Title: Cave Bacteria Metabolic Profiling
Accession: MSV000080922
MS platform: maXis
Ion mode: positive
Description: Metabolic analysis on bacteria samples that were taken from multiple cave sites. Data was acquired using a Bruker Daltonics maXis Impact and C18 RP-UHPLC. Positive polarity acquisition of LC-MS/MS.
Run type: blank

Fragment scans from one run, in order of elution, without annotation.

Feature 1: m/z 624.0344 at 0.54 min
|peak_mz|norm. int.|
|:---|:---|
|477.9871|7|
|540.0050|14|
|558.0143|6|
|622.0292|100|

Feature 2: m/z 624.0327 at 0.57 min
|peak_mz|norm. int.|
|:---|:---|
|475.9919|4|
|477.9884|6|
|540.0042|14|
|558.0145|5|
|622.0289|100|

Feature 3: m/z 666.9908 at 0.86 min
|peak_mz|norm. int.|
|:---|:---|
|161.0019|6|
|170.9783|6|
|238.9679|4|
|242.1341|5|
|310.0186|6|
|315.1778|5|
|323.2250|4|
|393.9801|7|
|433.9298|4|
|540.0071|11|
|544.4365|6|
|558.0231|6|
|622.0237|100|
|622.1581|5|
|623.0305|19|

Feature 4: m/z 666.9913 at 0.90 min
|peak_mz|norm. int.|
|:---|:---|
|210.0163|5|
|224.9317|4|
|234.8954|6|
|254.9213|5|
|282.9724|6|
|289.9345|5|
|383.1541|6|
|407.9342|5|
|435.8613|4|
|483.2207|5|
|502.8206|6|
|538.9771|5|
|540.0030|12|
|540.9977|6|
|553.9811|4|
|580.9122|4|
|622.0258|100|
|623.0271|19|
|623.1404|4|
|624.0389|5|
|625.6654|4|
|639.0363|5|

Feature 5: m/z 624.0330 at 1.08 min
|peak_mz|norm. int.|
|:---|:---|
|477.9886|5|
|540.0043|11|
|622.0286|100|

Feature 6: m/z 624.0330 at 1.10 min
|peak_mz|norm. int.|
|:---|:---|
|477.9870|5|
|540.0051|13|
|558.0139|4|
|622.0284|100|

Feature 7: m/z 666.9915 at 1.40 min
|peak_mz|norm. int.|
|:---|:---|
|85.1003|16|
|213.0838|13|
|220.8927|11|
|288.9218|12|
|291.1086|12|
|295.8419|12|
|310.1026|13|
|341.2558|14|
|343.0795|11|
|348.0494|12|
|353.2978|13|
|387.0588|12|
|399.9284|17|
|441.0809|13|
|463.9763|13|
|497.0784|12|
|540.0052|21|
|548.5255|11|
|561.6429|13|
|585.6169|13|
|622.0284|100|
|623.0350|27|

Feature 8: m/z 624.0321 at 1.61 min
|peak_mz|norm. int.|
|:---|:---|
|477.9871|6|
|540.0052|12|
|622.0287|100|

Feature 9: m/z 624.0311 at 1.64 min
|peak_mz|norm. int.|
|:---|:---|
|477.9875|5|
|540.0045|13|
|558.0150|4|
|622.0283|100|

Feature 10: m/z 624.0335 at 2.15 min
|peak_mz|norm. int.|
|:---|:---|
|393.9699|4|
|477.9879|7|
|540.0058|15|
|558.0161|5|
|622.0294|100|

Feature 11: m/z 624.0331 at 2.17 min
|peak_mz|norm. int.|
|:---|:---|
|393.9701|4|
|475.9926|4|
|477.9874|7|
|540.0064|17|
|558.0159|5|
|622.0293|100|

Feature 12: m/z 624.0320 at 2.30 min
|peak_mz|norm. int.|
|:---|:---|
|393.9715|4|
|475.9906|5|
|477.9889|7|
|540.0052|17|
|558.0159|6|
|622.0294|100|

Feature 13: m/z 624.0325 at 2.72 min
|peak_mz|norm. int.|
|:---|:---|
|327.2286|5|
|393.9694|6|
|477.9887|6|
|540.0062|17|
|558.0111|5|
|622.0291|100|

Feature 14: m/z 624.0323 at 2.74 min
|peak_mz|norm. int.|
|:---|:---|
|393.9699|4|
|477.9885|7|
|540.0049|16|
|558.0142|5|
|622.0285|100|

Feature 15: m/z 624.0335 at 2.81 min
|peak_mz|norm. int.|
|:---|:---|
|455.9853|4|
|475.9921|4|
|477.9881|8|
|540.0054|16|
|558.0146|6|
|622.0284|100|

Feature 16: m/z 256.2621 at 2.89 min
|peak_mz|norm. int.|
|:---|:---|
|101.0576|8|
|102.0902|8|
|119.0674|8|
|120.0855|12|
|120.9663|10|
|129.0696|9|
|134.0961|9|
|147.0959|8|
|153.1305|10|
|156.0766|8|
|158.1545|10|
|167.1044|9|
|170.0923|10|
|172.1787|10|
|175.1492|8|
|185.0981|12|
|199.1482|8|
|212.2289|8|
|229.1851|8|
|238.1605|8|
|254.1837|9|
|256.2639|100|

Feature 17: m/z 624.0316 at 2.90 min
|peak_mz|norm. int.|
|:---|:---|
|455.9856|4|
|475.9896|5|
|477.9878|7|
|540.0045|15|
|558.0149|5|
|622.0278|100|

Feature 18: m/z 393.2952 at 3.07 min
|peak_mz|norm. int.|
|:---|:---|
|105.0683|9|
|113.1077|9|
|149.0227|100|
|149.1281|8|
|150.0265|16|
|152.9291|8|
|185.8925|9|
|189.0031|10|
|189.1562|11|
|191.8999|10|
|196.0608|8|
|221.1857|8|
|235.0178|10|
|238.0627|10|
|246.0693|8|
|281.1602|13|
|302.2566|10|
|305.1317|10|
|322.2507|8|
|351.2764|9|
|391.2982|9|
|393.2894|9|

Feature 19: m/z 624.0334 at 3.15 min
|peak_mz|norm. int.|
|:---|:---|
|393.9683|5|
|455.9829|5|
|477.9893|7|
|540.0027|14|
|558.0168|6|
|622.0279|100|
|624.0287|5|

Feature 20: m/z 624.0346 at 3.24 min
|peak_mz|norm. int.|
|:---|:---|
|477.9899|7|
|540.0066|16|
|558.0170|7|
|622.0300|100|
|624.0357|4|

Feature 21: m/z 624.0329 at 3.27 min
|peak_mz|norm. int.|
|:---|:---|
|393.9692|5|
|415.9689|4|
|477.9903|8|
|540.0070|18|
|558.0170|5|
|622.0294|100|

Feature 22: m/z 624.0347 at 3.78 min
|peak_mz|norm. int.|
|:---|:---|
|393.9698|4|
|477.9883|6|
|540.0051|15|
|558.0159|5|
|622.0287|100|

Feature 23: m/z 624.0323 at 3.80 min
|peak_mz|norm. int.|
|:---|:---|
|455.9866|5|
|475.9932|5|
|477.9883|7|
|540.0045|16|
|558.0153|5|
|622.0283|100|

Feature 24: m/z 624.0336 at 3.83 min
|peak_mz|norm. int.|
|:---|:---|
|393.9692|5|
|455.9869|4|
|475.9925|4|
|477.9896|7|
|540.0055|17|
|558.0139|6|
|622.0293|100|

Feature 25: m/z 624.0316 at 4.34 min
|peak_mz|norm. int.|
|:---|:---|
|477.9879|5|
|540.0051|14|
|558.0161|4|
|622.0287|100|

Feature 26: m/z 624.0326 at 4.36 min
|peak_mz|norm. int.|
|:---|:---|
|475.9906|4|
|477.9884|7|
|540.0052|14|
|558.0141|5|
|622.0288|100|

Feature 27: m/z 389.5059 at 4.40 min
|peak_mz|norm. int.|
|:---|:---|
|115.9538|85|
|174.9088|58|
|191.9657|63|
|224.9498|57|
|224.9945|56|
|229.9127|73|
|231.9559|66|
|268.1681|63|
|271.0963|60|
|276.9958|61|
|286.7873|54|
|292.9295|75|
|293.9579|54|
|297.9862|100|
|307.9838|66|
|308.0131|55|
|311.1714|93|
|312.7688|61|
|341.2279|55|
|355.9557|97|
|373.9666|79|
|387.2730|93|

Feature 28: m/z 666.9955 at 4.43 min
|peak_mz|norm. int.|
|:---|:---|
|146.0899|9|
|212.1015|8|
|215.1315|8|
|281.2033|7|
|305.1210|7|
|317.1432|8|
|342.2556|8|
|344.8715|8|
|361.7887|8|
|397.0045|7|
|405.7616|8|
|422.0583|9|
|431.2016|10|
|445.1526|8|
|465.9870|7|
|484.8263|8|
|504.7531|7|
|540.0093|16|
|592.6954|8|
|622.0242|100|
|623.0255|13|
|627.3877|7|

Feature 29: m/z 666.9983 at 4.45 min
|peak_mz|norm. int.|
|:---|:---|
|169.9740|8|
|205.9402|8|
|295.1826|8|
|309.9488|8|
|313.1908|9|
|316.8458|8|
|359.2544|10|
|373.2585|8|
|384.2174|9|
|436.3474|9|
|444.0122|8|
|481.8153|8|
|540.0099|24|
|541.0035|8|
|602.0208|9|
|612.6284|8|
|620.3375|8|
|622.0268|100|
|623.0346|18|
|624.0308|9|
|626.0042|8|
|663.4044|8|

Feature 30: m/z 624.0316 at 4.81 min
|peak_mz|norm. int.|
|:---|:---|
|477.9878|6|
|540.0045|14|
|558.0150|4|
|622.0280|100|

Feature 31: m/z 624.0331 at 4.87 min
|peak_mz|norm. int.|
|:---|:---|
|477.9880|6|
|540.0044|12|
|558.0120|5|
|622.0283|100|

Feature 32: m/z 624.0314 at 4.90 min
|peak_mz|norm. int.|
|:---|:---|
|477.9870|5|
|540.0043|11|
|558.0134|5|
|622.0288|100|

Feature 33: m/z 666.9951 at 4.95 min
|peak_mz|norm. int.|
|:---|:---|
|152.9290|6|
|178.0100|6|
|230.0257|6|
|269.9428|6|
|290.0011|6|
|333.9663|6|
|397.7061|6|
|413.9874|6|
|447.0421|7|
|475.9903|6|
|477.9923|7|
|507.1992|6|
|511.3080|7|
|517.9910|8|
|522.1887|6|
|540.0118|11|
|558.0191|9|
|602.0110|6|
|622.0303|100|
|622.1323|10|
|623.0330|14|
|624.1411|7|

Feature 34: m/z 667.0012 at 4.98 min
|peak_mz|norm. int.|
|:---|:---|
|159.9697|4|
|214.8753|6|
|247.9373|5|
|288.2233|7|
|291.9745|5|
|353.1713|4|
|393.9649|5|
|473.3795|5|
|478.0184|5|
|492.8382|5|
|519.9879|7|
|526.9461|5|
|540.0185|13|
|558.0326|4|
|559.1780|5|
|562.9965|4|
|584.3245|5|
|602.0365|5|
|622.0281|100|
|623.0253|10|
|624.0089|8|
|653.9366|5|

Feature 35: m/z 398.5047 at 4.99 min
|peak_mz|norm. int.|
|:---|:---|
|115.9582|100|
|125.9886|15|
|131.0090|13|
|133.9703|34|
|136.9540|12|
|149.9472|12|
|152.9806|12|
|171.9494|15|
|185.9649|13|
|229.9171|21|
|244.9075|12|
|247.9341|16|
|254.9274|12|
|269.9910|14|
|292.9706|12|
|295.9819|16|
|316.9805|18|
|331.9493|17|
|333.9457|12|
|355.9410|13|
|373.9612|26|
|393.9682|14|

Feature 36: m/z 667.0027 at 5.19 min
|peak_mz|norm. int.|
|:---|:---|
|233.1320|5|
|269.9385|5|
|284.1710|5|
|309.9488|6|
|317.0404|5|
|370.0166|8|
|370.1964|6|
|412.2336|6|
|418.8952|5|
|448.7034|8|
|469.0298|6|
|477.9810|9|
|498.8930|6|
|520.8808|6|
|536.9076|6|
|540.0236|12|
|558.0015|8|
|602.0132|5|
|614.7359|5|
|622.0255|100|
|623.0248|14|
|624.0397|8|

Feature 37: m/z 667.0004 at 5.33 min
|peak_mz|norm. int.|
|:---|:---|
|229.9261|7|
|249.1281|8|
|288.0511|8|
|294.1148|7|
|329.1596|8|
|341.2342|8|
|342.2300|8|
|413.9703|7|
|424.8808|7|
|425.2756|9|
|428.2349|9|
|460.2039|7|
|475.9692|8|
|476.0473|8|
|500.2884|7|
|526.9323|9|
|539.9979|17|
|612.2499|7|
|622.0283|100|
|622.1503|7|
|622.1808|12|
|623.0122|22|

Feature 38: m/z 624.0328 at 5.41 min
|peak_mz|norm. int.|
|:---|:---|
|477.9865|5|
|540.0040|12|
|558.0153|5|
|622.0283|100|

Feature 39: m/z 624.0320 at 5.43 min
|peak_mz|norm. int.|
|:---|:---|
|477.9868|6|
|540.0060|13|
|558.0144|5|
|622.0286|100|

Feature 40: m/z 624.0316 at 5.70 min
|peak_mz|norm. int.|
|:---|:---|
|393.9697|4|
|477.9875|6|
|540.0049|13|
|558.0145|4|
|622.0284|100|

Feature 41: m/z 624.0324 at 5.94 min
|peak_mz|norm. int.|
|:---|:---|
|475.9942|4|
|477.9877|7|
|540.0045|13|
|558.0152|5|
|622.0290|100|

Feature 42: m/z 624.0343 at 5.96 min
|peak_mz|norm. int.|
|:---|:---|
|393.9690|4|
|477.9887|6|
|540.0064|14|
|558.0157|5|
|622.0290|100|

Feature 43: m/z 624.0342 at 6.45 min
|peak_mz|norm. int.|
|:---|:---|
|477.9893|7|
|540.0045|15|
|558.0154|6|
|622.0283|100|

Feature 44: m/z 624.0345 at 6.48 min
|peak_mz|norm. int.|
|:---|:---|
|477.9883|6|
|540.0051|14|
|558.0157|6|
|622.0286|100|

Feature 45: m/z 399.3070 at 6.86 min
|peak_mz|norm. int.|
|:---|:---|
|111.1188|7|
|125.0337|9|
|151.1106|7|
|155.1049|10|
|170.9631|7|
|175.0679|9|
|180.0767|8|
|181.1051|7|
|225.2126|8|
|233.1263|8|
|253.1490|8|
|273.1490|9|
|285.0668|7|
|319.2249|9|
|327.1902|7|
|343.2460|9|
|343.2865|8|
|345.2966|7|
|354.3867|7|
|381.2508|8|
|397.3429|8|
|399.3100|100|

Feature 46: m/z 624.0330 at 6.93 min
|peak_mz|norm. int.|
|:---|:---|
|477.9882|6|
|540.0052|15|
|558.0135|5|
|622.0284|100|

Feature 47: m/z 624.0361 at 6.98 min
|peak_mz|norm. int.|
|:---|:---|
|475.9929|5|
|477.9875|6|
|540.0051|18|
|558.0181|6|
|622.0291|100|

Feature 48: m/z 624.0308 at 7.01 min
|peak_mz|norm. int.|
|:---|:---|
|393.9698|4|
|477.9875|7|
|540.0050|18|
|558.0145|6|
|622.0287|100|

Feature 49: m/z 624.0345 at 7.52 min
|peak_mz|norm. int.|
|:---|:---|
|393.9716|5|
|477.9883|6|
|540.0056|15|
|558.0169|5|
|622.0294|100|

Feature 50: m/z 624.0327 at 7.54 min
|peak_mz|norm. int.|
|:---|:---|
|477.9877|6|
|540.0049|14|
|558.0144|5|
|622.0292|100|

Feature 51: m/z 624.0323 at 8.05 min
|peak_mz|norm. int.|
|:---|:---|
|393.9696|4|
|475.9930|4|
|477.9889|7|
|540.0047|15|
|558.0157|6|
|622.0290|100|

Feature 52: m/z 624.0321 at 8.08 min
|peak_mz|norm. int.|
|:---|:---|
|393.9695|4|
|477.9884|6|
|540.0049|15|
|558.0166|5|
|622.0290|100|

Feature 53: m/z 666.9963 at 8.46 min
|peak_mz|norm. int.|
|:---|:---|
|129.1071|8|
|139.0486|8|
|215.1405|8|
|229.1161|8|
|251.1212|9|
|317.2105|8|
|331.2171|8|
|335.0253|8|
|380.9983|10|
|419.2658|8|
|443.8453|9|
|473.0206|9|
|477.9914|8|
|491.0394|8|
|526.9597|8|
|540.0059|19|
|546.9678|8|
|600.0255|9|
|602.0062|12|
|602.0466|12|
|622.0235|100|
|623.0326|29|

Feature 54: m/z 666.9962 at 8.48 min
|peak_mz|norm. int.|
|:---|:---|
|87.9384|9|
|110.0651|17|
|125.9911|11|
|149.9471|9|
|168.9881|11|
|200.8741|10|
|240.9140|9|
|315.1779|10|
|324.9356|10|
|326.1191|10|
|373.0166|9|
|418.8464|9|
|440.8517|10|
|475.9907|11|
|507.4629|11|
|539.9977|11|
|557.7637|10|
|602.0090|23|
|622.0242|100|
|622.1241|9|
|623.0280|24|
|624.0226|19|

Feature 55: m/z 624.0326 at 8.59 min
|peak_mz|norm. int.|
|:---|:---|
|477.9874|5|
|540.0056|14|
|558.0138|6|
|622.0284|100|

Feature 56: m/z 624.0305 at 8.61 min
|peak_mz|norm. int.|
|:---|:---|
|393.9703|5|
|477.9878|6|
|540.0043|14|
|558.0143|5|
|622.0291|100|

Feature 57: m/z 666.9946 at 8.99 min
|peak_mz|norm. int.|
|:---|:---|
|248.9835|7|
|267.9857|7|
|268.9857|6|
|335.8794|6|
|355.1910|9|
|363.7382|7|
|408.9347|6|
|431.5192|6|
|449.5415|7|
|458.4483|7|
|472.8299|7|
|499.0438|8|
|524.8896|6|
|540.0042|12|
|540.1779|6|
|546.1261|6|
|558.0190|8|
|582.0151|8|
|602.0207|11|
|622.0257|100|
|623.0280|23|
|626.4019|6|

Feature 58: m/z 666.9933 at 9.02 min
|peak_mz|norm. int.|
|:---|:---|
|293.9202|5|
|300.0793|5|
|311.0695|5|
|317.9080|5|
|318.0497|5|
|337.8311|5|
|338.9098|5|
|340.1991|6|
|341.2220|5|
|352.9393|5|
|359.0261|5|
|372.8858|5|
|425.8356|6|
|428.2180|5|
|540.0060|11|
|542.1708|5|
|594.4766|5|
|602.0028|5|
|603.6088|5|
|622.0275|100|
|623.0359|11|
|641.5514|5|

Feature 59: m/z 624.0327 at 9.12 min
|peak_mz|norm. int.|
|:---|:---|
|477.9883|6|
|540.0049|13|
|622.0284|100|

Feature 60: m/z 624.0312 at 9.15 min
|peak_mz|norm. int.|
|:---|:---|
|477.9892|5|
|540.0054|11|
|558.0151|5|
|622.0289|100|
